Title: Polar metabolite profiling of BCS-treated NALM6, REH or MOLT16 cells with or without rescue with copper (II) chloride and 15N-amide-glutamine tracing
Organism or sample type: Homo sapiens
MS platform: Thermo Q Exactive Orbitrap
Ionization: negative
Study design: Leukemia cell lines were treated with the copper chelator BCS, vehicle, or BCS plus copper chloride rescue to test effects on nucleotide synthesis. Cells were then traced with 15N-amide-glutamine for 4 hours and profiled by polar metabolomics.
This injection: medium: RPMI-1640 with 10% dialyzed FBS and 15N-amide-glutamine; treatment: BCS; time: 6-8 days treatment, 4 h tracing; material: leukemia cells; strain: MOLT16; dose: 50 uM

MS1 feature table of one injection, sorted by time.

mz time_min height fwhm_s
155.994 8.48 2.1e5 9
291.053 8.48 2.0e5 4
201.042 8.48 2.0e5 7
123.010 8.48 2.0e5 16
201.983 8.48 1.8e5 7
312.011 8.48 1.7e5 6
350.042 8.48 1.6e5 7
409.100 8.48 1.4e5 5
315.017 8.48 1.3e5 10
145.025 8.51 6.0e5 10
127.005 8.51 4.5e5 10
396.971 8.51 4.0e5 5
426.955 8.56 4.3e5 6
298.026 8.56 4.1e5 6
397.964 8.56 3.7e5 6
426.938 8.56 3.6e5 6
247.047 8.56 3.3e5 9
229.977 8.56 3.2e5 6
297.023 8.56 3.1e5 3
259.985 8.56 3.0e5 6
312.011 8.56 2.2e5 4
222.992 8.56 2.2e5 13
586.993 8.56 1.9e5 8
322.981 8.56 1.5e5 4
301.038 8.56 1.3e5 7
408.060 8.56 1.3e5 10
309.047 8.58 1.9e6 3
208.987 8.58 1.3e6 6
85.030 8.58 1.1e6 10
281.052 8.58 5.1e5 4
226.013 8.58 4.4e5 4
355.053 8.58 3.5e5 4
319.031 8.58 1.7e5 6
228.001 8.58 1.4e5 4
345.028 8.60 2.1e6 6
383.048 8.60 1.8e6 4
390.037 8.60 1.6e6 3
362.042 8.60 1.2e6 6
379.033 8.60 8.8e5 3
351.038 8.60 5.9e5 6
344.031 8.60 5.7e5 6
364.991 8.60 3.6e5 9
409.044 8.60 3.3e5 3
378.037 8.60 2.3e5 3
405.029 8.60 2.1e5 5
406.044 8.60 1.9e5 3
361.023 8.60 1.9e5 6
371.048 8.60 1.9e5 6
359.024 8.60 1.8e5 5
333.028 8.60 1.7e5 6
195.812 8.65 1.7e6 4
199.806 8.65 1.1e6 4
144.969 8.65 9.8e5 4
231.052 8.65 3.8e5 9
277.057 8.65 3.8e5 3
160.843 8.65 3.0e5 7
162.841 8.65 2.5e5 7
366.970 8.65 2.4e5 3
269.879 8.65 2.4e5 4
405.029 8.65 2.4e5 4
271.876 8.65 2.2e5 4
201.803 8.65 2.2e5 4
200.021 8.65 2.1e5 4
174.042 8.65 2.0e5 13
359.024 8.65 1.8e5 4
204.971 8.65 1.7e5 4
171.031 8.65 1.7e5 4
124.990 8.65 1.7e5 4
331.029 8.65 1.6e5 4
275.014 8.65 1.6e5 3
242.177 8.65 1.6e5 4
365.042 8.65 1.5e5 3
141.021 8.65 1.3e5 4
147.020 8.68 1.3e6 5
144.971 8.70 3.2e5 6
145.061 8.73 7.4e5 6
98.967 8.75 2.2e6 6
147.020 8.75 2.0e6 9
133.016 8.75 1.5e6 7
145.010 8.75 1.4e6 9
106.042 8.75 1.3e6 6
101.025 8.75 1.2e6 16
209.031 8.75 1.1e6 9
179.021 8.75 1.0e6 6
192.024 8.75 9.2e5 12
307.031 8.75 7.8e5 4
118.053 8.75 7.7e5 10
218.031 8.75 7.3e5 6
112.990 8.75 7.2e5 6
83.025 8.75 6.4e5 7
109.042 8.75 6.4e5 9
164.029 8.75 6.3e5 10
325.042 8.75 6.3e5 4
206.031 8.75 6.1e5 9
119.037 8.75 5.2e5 7
355.052 8.75 5.0e5 4
281.052 8.75 4.8e5 3
72.993 8.75 4.6e5 7
128.001 8.75 4.3e5 9
83.014 8.75 3.6e5 7
233.067 8.75 3.2e5 3
319.031 8.75 3.2e5 4
106.997 8.75 3.1e5 7
98.025 8.75 3.1e5 7
371.047 8.75 3.0e5 4
123.063 8.75 3.0e5 9
86.025 8.75 2.8e5 7
165.030 8.75 2.4e5 6
279.036 8.75 1.9e5 4
160.026 8.75 1.8e5 13
84.009 8.75 1.6e5 7
401.058 8.75 1.5e5 3
124.053 8.75 1.3e5 7
216.994 8.75 1.3e5 13
231.063 8.80 5.5e5 6
333.045 8.80 2.9e5 6
130.053 8.80 1.9e6 9
226.997 8.80 1.8e6 4
353.054 8.80 1.6e6 4
242.081 8.80 1.6e6 4
318.097 8.80 1.5e6 4
364.058 8.80 1.4e6 4
336.063 8.80 1.3e6 3
89.025 8.80 1.3e6 12
291.036 8.80 1.1e6 4
169.993 8.80 1.0e6 13
117.021 8.80 9.6e5 9
319.048 8.80 9.5e5 4
292.073 8.80 9.5e5 4
71.014 8.80 9.1e5 9
308.068 8.80 9.0e5 4
75.009 8.80 8.8e5 6
152.990 8.80 8.0e5 13
383.065 8.80 7.5e5 4
145.010 8.80 6.8e5 9
309.047 8.80 6.4e5 4
191.038 8.80 6.3e5 10
201.053 8.80 6.2e5 13
124.000 8.80 5.9e5 13
138.988 8.80 5.7e5 6
228.994 8.80 5.5e5 4
323.062 8.80 5.2e5 9
229.977 8.80 4.8e5 4
125.026 8.80 4.6e5 12
352.058 8.80 4.5e5 3
365.993 8.80 4.4e5 3
136.035 8.80 4.3e5 13
439.149 8.80 4.3e5 4
269.015 8.80 4.2e5 4
305.052 8.80 4.1e5 4
88.988 8.80 4.0e5 7
261.062 8.80 3.9e5 4
380.065 8.80 3.7e5 5
129.032 8.80 3.7e5 7
272.089 8.80 3.5e5 12
277.057 8.80 3.2e5 4
155.002 8.80 3.1e5 13
350.976 8.80 3.1e5 3
402.118 8.80 2.9e5 4
195.052 8.80 2.8e5 7
357.068 8.80 2.6e5 4
426.938 8.80 2.5e5 5
215.057 8.80 2.5e5 13
381.049 8.80 2.4e5 6
126.021 8.80 2.4e5 7
155.036 8.80 2.3e5 13
99.020 8.80 2.3e5 7
229.987 8.80 2.3e5 4
234.063 8.80 2.2e5 9
335.017 8.80 2.2e5 4
162.042 8.80 2.2e5 18
318.052 8.80 2.2e5 4
223.000 8.80 2.0e5 4
143.037 8.80 2.0e5 13
181.993 8.80 2.0e5 6
222.993 8.80 2.0e5 3
142.016 8.80 1.8e5 7
451.091 8.80 1.7e5 3
85.005 8.80 1.7e5 7
181.073 8.80 1.7e5 13
293.069 8.80 1.7e5 3
262.057 8.80 1.5e5 5
268.018 8.80 1.5e5 3
275.014 8.80 1.5e5 5
362.994 8.80 1.4e5 9
546.959 8.80 1.4e5 4
122.993 8.80 1.4e5 12
190.042 8.80 1.3e5 9
397.080 8.80 1.3e5 6
469.101 8.80 1.3e5 3
167.006 8.80 1.3e5 12
422.144 8.82 5.5e5 4
353.071 8.82 3.3e5 5
448.123 8.82 1.8e5 4
226.997 8.88 1.6e6 4
168.985 8.88 5.9e5 13
130.016 8.88 5.6e5 15
228.994 8.88 5.3e5 4
160.844 8.88 3.8e5 4
162.841 8.88 3.5e5 4
178.993 8.88 3.4e5 13
233.067 8.88 1.6e5 4
175.026 8.90 2.1e6 12
169.016 8.90 1.7e6 6
256.096 8.90 1.1e6 4
151.005 8.90 9.9e5 6
168.014 8.90 8.6e5 6
291.073 8.90 8.1e5 6
197.023 8.90 8.0e5 10
439.091 8.90 7.8e5 4
212.076 8.90 7.4e5 12
199.984 8.90 6.1e5 6
255.234 8.90 4.6e5 6
127.005 8.90 4.5e5 15
200.999 8.90 4.3e5 10
371.020 8.90 4.2e5 4
172.959 8.90 4.0e5 4
664.119 8.90 3.6e5 9
247.047 8.90 3.5e5 7
377.054 8.90 3.4e5 4
165.097 8.90 3.1e5 12
203.021 8.90 3.1e5 4
235.047 8.90 3.0e5 4
276.988 8.90 3.0e5 6
110.026 8.90 3.0e5 13
226.050 8.90 2.9e5 3
121.031 8.90 2.9e5 12
122.026 8.90 2.8e5 13
155.994 8.90 2.8e5 13
123.011 8.90 2.7e5 10
137.037 8.90 2.7e5 12
287.041 8.90 2.7e5 4
136.042 8.90 2.6e5 12
157.125 8.90 2.4e5 4
438.094 8.90 2.4e5 4
187.023 8.90 2.4e5 9
193.009 8.90 2.4e5 10
141.021 8.90 2.4e5 6
409.100 8.90 2.3e5 12
152.997 8.90 2.2e5 9
394.993 8.90 2.1e5 13
152.037 8.90 2.0e5 4
110.993 8.90 2.0e5 13
382.068 8.90 1.9e5 4
143.109 8.90 1.9e5 4
223.000 8.90 1.9e5 6
165.021 8.90 1.9e5 9
153.032 8.90 1.9e5 13
284.042 8.90 1.8e5 10
185.988 8.90 1.7e5 18
201.042 8.90 1.7e5 18
381.085 8.90 1.6e5 9
379.050 8.90 1.5e5 7
159.031 8.90 1.5e5 6
113.026 8.90 1.5e5 13
166.055 8.90 1.5e5 13
156.014 8.90 1.4e5 10
137.026 8.90 1.4e5 12
172.027 8.90 1.4e5 12
345.068 8.90 1.4e5 6
199.171 8.90 1.3e5 4
349.042 8.90 1.3e5 4
237.062 8.90 1.3e5 4
419.065 8.97 1.4e5 7
337.042 8.98 1.8e6 3
291.036 8.98 1.0e6 3
309.047 8.98 4.7e5 3
255.993 8.98 3.5e5 3
355.052 8.98 2.2e5 3
319.031 8.98 1.9e5 3
226.013 8.98 1.8e5 3
307.031 8.98 1.6e5 4
401.058 8.98 1.3e5 14
200.999 9.00 3.0e5 10
136.042 9.00 2.2e5 9
163.075 9.00 2.1e5 10
123.010 9.00 1.9e5 9
157.125 9.00 1.7e5 7
153.032 9.00 1.4e5 7
136.035 9.00 1.3e5 9
257.982 9.02 1.1e6 3
435.079 9.02 1.0e6 7
346.057 9.02 5.4e5 3
272.090 9.02 4.5e5 3
382.081 9.02 4.2e5 3
335.063 9.02 4.0e5 7
197.023 9.02 2.2e5 4
154.949 9.02 2.1e5 4
191.038 9.02 2.0e5 6
465.070 9.02 1.9e5 8
405.029 9.02 1.7e5 3
154.064 9.02 1.6e5 7
232.926 9.02 1.6e5 4
293.176 9.02 1.6e5 4
321.081 9.02 1.5e5 7
139.025 9.02 1.4e5 9
337.042 9.05 1.3e6 4
161.011 9.07 1.1e6 7
71.014 9.07 8.4e5 7
383.047 9.07 6.1e5 9
144.032 9.07 1.9e5 4
226.013 9.07 1.4e5 4
257.982 9.10 1.1e6 5
662.104 9.12 1.9e6 3
341.073 9.12 3.0e5 7
441.089 9.12 1.8e5 4
366.068 9.12 1.5e5 7
265.057 9.12 2.2e6 3
245.031 9.12 2.1e6 3
175.016 9.12 1.9e6 4
393.049 9.12 1.7e6 3
347.043 9.12 1.7e6 3
209.031 9.12 1.7e6 6
175.089 9.12 1.6e6 4
317.032 9.12 1.4e6 3
838.135 9.12 1.4e6 6
278.999 9.12 1.4e6 3
363.038 9.12 1.2e6 3
253.003 9.12 1.1e6 3
449.075 9.12 1.1e6 4
435.079 9.12 1.0e6 3
348.063 9.12 9.7e5 3
387.038 9.12 8.5e5 3
390.049 9.12 8.3e5 3
319.048 9.12 8.0e5 3
175.013 9.12 7.8e5 6
540.055 9.12 7.6e5 4
570.998 9.12 7.1e5 3
334.076 9.12 6.8e5 3
361.048 9.12 6.5e5 3
272.089 9.12 6.4e5 4
563.950 9.12 6.4e5 4
379.052 9.12 6.2e5 3
261.062 9.12 6.0e5 3
217.036 9.12 5.9e5 4
361.023 9.12 5.8e5 4
333.028 9.12 5.5e5 3
218.031 9.12 5.3e5 7
383.986 9.12 5.2e5 4
155.001 9.12 5.1e5 9
390.037 9.12 4.8e5 3
409.044 9.12 4.8e5 3
277.057 9.12 4.7e5 4
86.000 9.12 4.4e5 6
426.939 9.12 4.3e5 3
316.036 9.12 4.2e5 3
245.972 9.12 4.1e5 4
607.939 9.12 4.1e5 4
408.060 9.12 4.1e5 4
303.053 9.12 4.0e5 4
238.979 9.12 4.0e5 3
345.028 9.12 4.0e5 3
429.048 9.12 3.9e5 3
276.988 9.12 3.9e5 4
362.042 9.12 3.8e5 3
426.955 9.12 3.8e5 7
379.033 9.12 3.4e5 3
305.052 9.12 3.4e5 4
366.057 9.12 3.4e5 3
448.078 9.12 3.2e5 4
247.047 9.12 3.2e5 4
346.047 9.12 3.2e5 4
309.916 9.12 3.1e5 4
235.047 9.12 3.0e5 4
386.042 9.12 2.9e5 4
278.003 9.12 2.9e5 3
409.100 9.12 2.7e5 4
357.028 9.12 2.6e5 4
386.066 9.12 2.6e5 7
287.041 9.12 2.6e5 4
145.063 9.12 2.6e5 9
461.075 9.12 2.5e5 6
421.063 9.12 2.4e5 4
263.041 9.12 2.4e5 4
410.960 9.12 2.4e5 4
323.063 9.12 2.3e5 4
329.033 9.12 2.3e5 4
432.128 9.12 2.3e5 4
343.043 9.12 2.2e5 6
165.021 9.12 2.2e5 12
121.031 9.12 2.2e5 12
148.035 9.12 2.2e5 9
445.043 9.12 2.1e5 3
409.008 9.12 2.1e5 4
489.071 9.12 2.1e5 4
394.064 9.12 2.0e5 4
283.265 9.12 1.9e5 4
289.038 9.12 1.9e5 3
428.052 9.12 1.8e5 4
389.053 9.12 1.8e5 6
295.886 9.12 1.8e5 3
408.047 9.12 1.7e5 3
453.015 9.12 1.7e5 4
262.058 9.12 1.7e5 4
407.064 9.12 1.7e5 6
479.086 9.12 1.6e5 4
293.052 9.12 1.6e5 4
293.177 9.12 1.6e5 4
335.017 9.12 1.6e5 6
273.007 9.12 1.6e5 3
